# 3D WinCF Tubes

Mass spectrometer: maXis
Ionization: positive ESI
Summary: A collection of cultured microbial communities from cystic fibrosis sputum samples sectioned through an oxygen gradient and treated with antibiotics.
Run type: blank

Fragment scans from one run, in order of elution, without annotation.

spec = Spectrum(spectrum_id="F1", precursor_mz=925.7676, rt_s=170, peaks={922.018: 100, 923.015: 26, 176.065: 10, 808.707: 10, 245.937: 9, 695.878: 9, 175.035: 9, 878.799: 9, 919.407: 9, 224.992: 8, 921.638: 8, 125.017: 8, 738.635: 8, 924.001: 8, 168.031: 7, 512.874: 7, 563.081: 7, 158.014: 7, 304.948: 6, 416.987: 6, 565.939: 6, 736.870: 6, 902.565: 6, 675.841: 6, 700.859: 6, 921.771: 6, 697.993: 6, 690.932: 6})

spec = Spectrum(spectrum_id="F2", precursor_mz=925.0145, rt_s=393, peaks={922.009: 100, 923.019: 43, 922.110: 15, 159.076: 12, 876.380: 12, 199.183: 10, 864.679: 9, 882.989: 9, 706.328: 9, 519.958: 8, 667.234: 8, 925.023: 8, 725.224: 8, 883.054: 8, 890.516: 8, 822.533: 8, 576.918: 8, 725.593: 8, 839.403: 8, 887.958: 8, 306.972: 8, 601.545: 8, 815.042: 8, 818.024: 8, 669.932: 7, 922.382: 7, 760.806: 7, 781.552: 7})

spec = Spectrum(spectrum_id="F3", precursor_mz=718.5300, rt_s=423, peaks={575.499: 100, 577.512: 53, 184.071: 35, 578.512: 23, 576.505: 18, 111.081: 16, 579.520: 15, 123.114: 15, 185.080: 14, 239.232: 14, 393.909: 13, 240.885: 13, 304.812: 13, 314.287: 13, 93.060: 12, 265.252: 12, 306.268: 12, 369.881: 12, 313.284: 11, 387.896: 11, 194.043: 11, 221.191: 11, 95.082: 11, 103.120: 11, 320.794: 11, 663.464: 11, 312.826: 11, 415.264: 11})

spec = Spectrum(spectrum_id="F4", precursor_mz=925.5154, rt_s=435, peaks={922.006: 100, 923.018: 82, 337.277: 30, 408.068: 15, 780.550: 15, 790.000: 15, 781.544: 15, 601.514: 14, 406.704: 14, 260.070: 13, 856.507: 13, 167.069: 12, 573.816: 12, 786.515: 12, 828.592: 12, 245.931: 11, 250.085: 11, 423.937: 11, 107.970: 11, 376.266: 11, 346.842: 10, 792.592: 10, 808.640: 10, 576.868: 10, 819.393: 10, 860.654: 10, 893.106: 10, 676.968: 10})

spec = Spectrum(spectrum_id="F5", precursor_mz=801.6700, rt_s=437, peaks={184.072: 100, 659.595: 24, 132.901: 13, 209.083: 13, 132.982: 12, 146.982: 12, 179.135: 12, 187.146: 12, 175.161: 12, 49.054: 12, 124.999: 12, 548.530: 12, 176.065: 11, 185.081: 11, 211.045: 11, 799.271: 11, 343.109: 10, 400.796: 10, 148.930: 10, 493.098: 10, 757.474: 9, 138.906: 9, 395.355: 9, 661.627: 9, 676.269: 9, 747.104: 9, 786.509: 9, 396.826: 9})

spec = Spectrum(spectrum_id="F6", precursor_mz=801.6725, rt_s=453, peaks={184.071: 100, 660.606: 13, 265.255: 10, 179.156: 10, 194.991: 9, 661.613: 9, 174.163: 9, 684.951: 9, 145.139: 8, 233.024: 8, 648.500: 8, 311.197: 8, 135.113: 8, 385.172: 7, 662.631: 7, 698.403: 7, 701.611: 7, 107.898: 7, 758.536: 7, 605.548: 7, 191.977: 7, 521.264: 7, 723.457: 7, 782.539: 7, 608.977: 7, 173.125: 7, 149.134: 6, 659.591: 6})

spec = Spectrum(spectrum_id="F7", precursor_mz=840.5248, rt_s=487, peaks={184.071: 100, 577.515: 25, 185.070: 20, 655.577: 18, 656.581: 17, 778.615: 17, 147.095: 14, 264.263: 14, 147.003: 14, 195.138: 14, 578.529: 14, 784.592: 14, 86.091: 13, 580.539: 13, 666.489: 13, 605.550: 13, 599.512: 12, 662.632: 12, 702.602: 12, 724.486: 12, 119.109: 12, 187.081: 12, 722.504: 12, 655.631: 11, 177.076: 11, 375.122: 11, 778.524: 11, 282.271: 11})

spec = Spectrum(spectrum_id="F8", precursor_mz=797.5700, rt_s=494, peaks={184.072: 100, 739.511: 13, 613.483: 12, 137.128: 11, 726.562: 11, 95.075: 11, 199.177: 10, 216.886: 10, 759.603: 10, 109.096: 10, 738.464: 10, 632.576: 10, 698.559: 10, 653.540: 9, 755.499: 9, 197.070: 9, 615.498: 9, 737.446: 9, 782.563: 9, 134.999: 8, 742.542: 8, 795.403: 8, 110.951: 8, 449.352: 8, 757.522: 8, 86.101: 8, 781.532: 8, 513.413: 8})

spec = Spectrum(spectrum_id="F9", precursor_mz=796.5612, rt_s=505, peaks={184.070: 100, 146.978: 23, 737.471: 22, 725.557: 17, 607.561: 16, 796.551: 15, 195.000: 12, 192.008: 12, 782.558: 12, 652.644: 12, 739.474: 12, 335.260: 11, 105.110: 11, 264.275: 11, 164.003: 11, 166.010: 10, 728.574: 10, 81.066: 10, 654.553: 10, 587.512: 10, 601.510: 10, 115.050: 10, 738.486: 10, 173.097: 10, 536.442: 9, 652.526: 9, 207.993: 9, 358.942: 9})

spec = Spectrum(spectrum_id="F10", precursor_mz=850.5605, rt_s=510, peaks={184.069: 100, 185.077: 32, 782.572: 21, 794.601: 14, 575.505: 13, 661.605: 13, 204.087: 12, 577.516: 12, 121.105: 12, 784.571: 12, 762.517: 11, 526.318: 11, 601.517: 11, 762.473: 10, 254.043: 10, 260.057: 10, 723.500: 10, 352.298: 10, 607.561: 10, 760.882: 10, 138.047: 10, 691.570: 10, 735.543: 10, 241.190: 9, 668.594: 9, 669.618: 9, 173.112: 9, 587.232: 9})

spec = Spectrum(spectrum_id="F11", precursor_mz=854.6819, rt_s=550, peaks={184.071: 100, 305.978: 32, 283.015: 22, 577.519: 18, 185.073: 17, 784.576: 15, 680.495: 14, 575.504: 14, 809.001: 14, 756.605: 12, 311.176: 12, 478.373: 12, 797.525: 12, 782.541: 11, 854.677: 11, 578.521: 11, 783.566: 11, 724.489: 11, 520.510: 10, 695.559: 10, 268.001: 10, 269.008: 10, 603.461: 10, 601.300: 10, 709.664: 10, 714.630: 10, 501.356: 9, 600.340: 9})

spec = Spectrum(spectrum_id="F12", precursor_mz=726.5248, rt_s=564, peaks={184.072: 100, 117.089: 35, 185.073: 23, 669.464: 21, 585.526: 19, 291.210: 17, 621.415: 17, 332.217: 17, 287.228: 16, 685.434: 15, 722.672: 15, 157.106: 14, 372.271: 14, 349.246: 14, 126.131: 13, 204.080: 13, 120.963: 13, 137.133: 13, 537.478: 13, 111.112: 12, 209.152: 12, 408.307: 12, 564.385: 12, 363.301: 12, 605.544: 12, 256.021: 12, 537.519: 12, 723.506: 11})

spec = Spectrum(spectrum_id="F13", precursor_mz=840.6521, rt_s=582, peaks={184.071: 100, 146.977: 21, 577.519: 18, 185.072: 16, 321.960: 15, 725.530: 12, 176.091: 12, 666.494: 11, 783.567: 11, 305.988: 10, 782.587: 10, 779.535: 10, 131.049: 10, 178.118: 10, 321.315: 10, 582.248: 10, 598.491: 10, 461.298: 9, 782.549: 9, 166.127: 9, 186.072: 9, 781.551: 9, 748.322: 9, 837.537: 9, 725.491: 9, 600.518: 8, 491.136: 8, 657.579: 8})

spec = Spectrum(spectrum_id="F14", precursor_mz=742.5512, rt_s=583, peaks={603.535: 100, 184.071: 72, 605.549: 70, 604.535: 46, 725.556: 28, 601.523: 23, 742.560: 20, 740.515: 15, 726.557: 13, 740.616: 11, 697.475: 9, 602.527: 8, 306.288: 8, 682.487: 8, 683.501: 8, 606.536: 7, 337.269: 7, 666.491: 6, 386.977: 6, 704.577: 6, 164.956: 6, 599.525: 6, 385.989: 6, 603.476: 6, 291.217: 6, 739.575: 6, 195.011: 5, 182.920: 5})

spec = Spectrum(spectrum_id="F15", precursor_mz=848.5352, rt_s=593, peaks={184.071: 100, 780.552: 60, 722.484: 31, 146.976: 29, 87.039: 25, 721.464: 24, 662.615: 21, 725.550: 21, 185.074: 17, 782.562: 15, 117.085: 15, 723.488: 14, 597.486: 14, 504.343: 14, 175.130: 14, 221.138: 14, 663.636: 13, 668.496: 13, 510.194: 13, 551.390: 13, 670.611: 13, 551.481: 13, 781.557: 13, 603.533: 12, 669.484: 12, 759.577: 12, 660.850: 11, 786.716: 11})

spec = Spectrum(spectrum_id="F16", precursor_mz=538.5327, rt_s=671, peaks={282.274: 100, 281.292: 26, 283.282: 25, 300.310: 19, 538.525: 16, 83.094: 12, 284.276: 12, 299.304: 10, 441.786: 10, 281.148: 9, 255.988: 9, 287.186: 9, 131.079: 8, 190.135: 8, 430.997: 8, 536.610: 8, 310.302: 8, 318.791: 8, 426.794: 8, 499.296: 8, 287.153: 8, 183.113: 8, 148.954: 7, 355.071: 7, 162.050: 7, 177.047: 7, 327.188: 7, 520.527: 7})

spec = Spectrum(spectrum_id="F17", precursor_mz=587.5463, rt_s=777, peaks={587.545: 100, 190.018: 27, 585.601: 23, 212.236: 21, 456.994: 17, 461.288: 16, 169.027: 16, 182.976: 15, 244.874: 15, 283.258: 14, 200.948: 14, 487.300: 14, 283.198: 13, 90.997: 13, 149.102: 13, 255.998: 13, 162.053: 12, 195.989: 12, 303.089: 12, 584.602: 12, 354.982: 12, 90.972: 11, 403.263: 10, 344.151: 10, 585.527: 10, 373.141: 10, 584.253: 10, 147.010: 9})

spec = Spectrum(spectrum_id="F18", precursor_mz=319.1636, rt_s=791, peaks={319.164: 100, 213.111: 78, 237.109: 42, 238.102: 23, 197.081: 17, 280.159: 17, 214.105: 16, 173.091: 15, 263.107: 14, 245.108: 13, 216.076: 13, 184.885: 13, 108.067: 12, 261.103: 12, 219.120: 12, 216.120: 12, 218.100: 12, 260.114: 12, 197.100: 12, 94.124: 12, 210.076: 11, 212.101: 11, 262.117: 11, 221.141: 11, 134.077: 11, 204.012: 11, 221.075: 11, 247.126: 11})
